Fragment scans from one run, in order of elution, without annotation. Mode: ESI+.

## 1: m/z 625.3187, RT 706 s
123.039:25 137.055:13 181.082:12 209.076:10 235.129:10 237.109:8 265.146:8 323.145:8 341.157:10 413.978:8 477.988:9 540.012:16 622.029:100 623.034:42

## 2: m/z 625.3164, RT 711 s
121.060:9 123.038:35 137.054:11 181.081:9 193.085:13 237.108:11 255.118:10 295.119:10 295.150:10 323.146:9 369.193:10 540.009:17 622.030:100 623.034:26

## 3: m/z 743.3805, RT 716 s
123.039:19 137.055:17 181.082:12 184.073:16 193.082:9 197.078:11 209.078:14 235.130:10 237.112:17 255.118:15 308.299:10 329.163:9 605.552:100 606.557:27

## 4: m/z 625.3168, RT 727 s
123.039:39 181.080:19 193.083:16 195.097:13 197.078:16 209.078:14 237.110:13 251.126:14 323.149:13 329.158:14 393.968:13 540.004:21 622.031:100 623.035:34

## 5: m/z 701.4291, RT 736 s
123.038:19 137.054:14 181.083:6 193.082:6 197.077:6 209.077:7 223.092:5 255.122:9 267.123:6 329.161:9 341.158:6 385.184:6 699.553:6 701.431:100

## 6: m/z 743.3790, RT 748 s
123.038:56 137.055:19 181.085:16 195.099:16 223.094:16 237.109:23 255.125:17 267.119:18 308.297:15 329.157:20 385.186:30 387.203:16 605.551:100 606.555:21

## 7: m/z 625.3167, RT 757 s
123.039:40 137.056:18 181.085:22 209.080:24 221.116:20 223.094:19 237.107:17 255.119:17 267.120:17 309.170:18 323.149:17 329.159:23 540.009:16 622.028:100

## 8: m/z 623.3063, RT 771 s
123.039:100 137.054:50 193.083:52 211.093:49 223.096:36 253.105:32 265.107:31 267.120:29 307.154:39 321.133:29 325.165:45 329.154:34 353.159:30 540.004:42

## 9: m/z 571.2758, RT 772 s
121.059:26 123.039:100 137.055:30 181.084:57 193.083:29 195.099:26 209.075:31 237.110:37 253.107:24 255.122:32 311.147:26 325.164:24 329.159:24 569.489:24

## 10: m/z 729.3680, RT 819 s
123.040:47 137.055:29 179.104:14 181.084:25 183.062:17 237.110:17 251.126:15 255.122:23 295.154:18 311.152:13 369.188:14 685.435:100 686.438:70 687.444:16

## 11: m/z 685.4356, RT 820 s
123.038:9 137.055:5 179.067:3 181.082:4 193.082:4 197.074:3 209.080:4 211.094:4 221.117:3 237.112:4 255.120:4 329.153:3 369.189:3 685.437:100

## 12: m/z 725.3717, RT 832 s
123.039:33 137.057:29 165.051:14 181.082:24 193.083:22 195.099:12 209.079:17 237.109:14 251.125:16 253.109:12 255.120:22 385.188:12 685.438:100 686.437:39

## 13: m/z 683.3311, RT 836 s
123.040:100 137.055:81 181.081:41 183.063:43 193.083:62 197.079:44 209.077:44 223.095:36 237.109:57 255.120:67 311.152:38 323.149:37 325.164:41 329.158:37

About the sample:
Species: Homo sapiens
Acquired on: maXis
Sample: blank injection
Extract: ethyl acetate and methanol
Clinical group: cystic fibrosis
Material: sputum
Method: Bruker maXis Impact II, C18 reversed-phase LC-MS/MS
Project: Longitudinal CF Sputum Samples
